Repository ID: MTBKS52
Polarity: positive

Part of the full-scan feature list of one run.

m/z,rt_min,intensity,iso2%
678.694,16.99,8.5e1,-
560.504,16.99,8.0e1,-
321.312,17.00,8.1e1,-
734.801,17.00,5.5e1,-
545.485,17.00,4.7e1,-
657.595,17.00,3.3e1,-
563.542,17.00,6.3e1,-
443.338,17.00,5.6e1,-
486.477,17.00,2.7e1,-
454.428,17.00,2.3e1,-
730.715,17.02,4.7e1,-
728.699,17.03,4.6e1,-
677.653,17.04,7.2e1,-
680.655,17.04,6.7e1,-
571.578,17.04,2.7e1,-
633.609,17.05,8.7e1,-
689.663,17.05,7.0e1,-
672.638,17.06,8.5e1,-
577.545,17.06,7.9e1,-
640.551,17.06,4.9e1,-
520.484,17.06,6.9e1,-
663.667,17.06,6.6e1,-
494.475,17.06,6.3e1,-
718.710,17.06,5.9e1,-
393.296,17.06,5.2e1,-
703.692,17.06,3.9e1,-
613.608,17.06,3.2e1,-
535.501,17.07,6.8e1,-
506.461,17.07,6.2e1,-
730.792,17.07,3.0e1,-
504.467,17.08,4.4e1,-
147.936,17.08,2.7e1,-
265.963,17.09,8.7e1,-
634.890,17.09,8.2e1,-
558.507,17.09,6.9e1,-
573.489,17.10,7.2e1,-
468.454,17.10,4.6e1,-
657.611,17.10,4.2e1,-
809.874,17.10,3.0e1,-
586.533,17.11,8.0e1,-
